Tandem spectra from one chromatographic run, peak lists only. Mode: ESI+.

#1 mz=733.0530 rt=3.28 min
mz,intensity
130.9768,36
148.9891,35
167.0025,14
377.0086,58
386.0132,9
397.0262,6
602.0220,11
622.0288,100
623.0323,18
644.0109,31

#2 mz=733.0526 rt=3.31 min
mz,intensity
130.9760,39
148.9891,31
167.0017,18
377.0088,54
386.0147,8
397.0178,5
602.0199,13
622.0285,100
623.0308,17
644.0091,35

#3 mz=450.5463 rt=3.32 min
mz,intensity
98.9476,17
112.9643,23
127.0600,16
130.9757,100
148.9886,79
167.0005,33
187.0099,90
205.0192,72
223.0305,43
377.0051,26

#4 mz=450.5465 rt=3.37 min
mz,intensity
86.0683,19
130.9768,100
148.9900,96
167.0014,34
187.0083,50
191.0007,18
205.0218,42
207.0411,24
223.0349,38
377.0049,20

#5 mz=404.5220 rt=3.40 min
mz,intensity
72.9047,21
130.9767,100
146.9495,18
148.9921,31
162.9674,23
164.9631,60
191.0058,22
195.0912,16
197.1102,16
211.1301,18

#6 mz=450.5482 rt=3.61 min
mz,intensity
115.0596,22
130.9768,100
148.9887,81
167.0028,37
187.0096,24
205.0219,65
223.0345,30
377.0042,17

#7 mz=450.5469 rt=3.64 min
mz,intensity
70.0318,13
113.0153,13
130.9769,100
148.9891,65
167.0013,18
187.0078,83
205.0211,80
206.0226,14
223.0354,25
247.0362,13

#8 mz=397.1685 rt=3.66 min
mz,intensity
86.0710,6
118.9746,7
130.9775,71
148.9889,52
167.0009,18
187.0111,5
191.0037,100
209.0162,51
263.1020,8
373.9513,5

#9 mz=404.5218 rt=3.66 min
mz,intensity
98.9448,26
116.9355,23
130.9762,100
148.9896,40
164.9639,91
191.0035,41
211.1288,27

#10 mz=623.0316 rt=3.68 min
mz,intensity
331.9442,15
393.9637,26
413.9706,17
415.9660,15
455.9823,22
475.9894,27
477.9856,40
540.0038,100
558.0150,34
623.0318,89

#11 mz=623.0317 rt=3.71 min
mz,intensity
331.9437,13
393.9640,25
413.9712,17
415.9666,14
455.9826,22
475.9897,26
477.9855,39
540.0035,100
558.0148,32
623.0314,88

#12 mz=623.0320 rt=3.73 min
mz,intensity
331.9436,14
393.9637,27
413.9717,17
415.9662,15
455.9824,22
475.9896,26
477.9854,39
540.0040,100
558.0145,35
623.0313,94

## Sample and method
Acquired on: impact HD
Preparation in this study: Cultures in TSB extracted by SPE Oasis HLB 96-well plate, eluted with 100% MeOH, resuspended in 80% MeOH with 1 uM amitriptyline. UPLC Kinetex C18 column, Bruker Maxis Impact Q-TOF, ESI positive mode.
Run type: pooled QC
Data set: Human Skin Microbiome Isolates
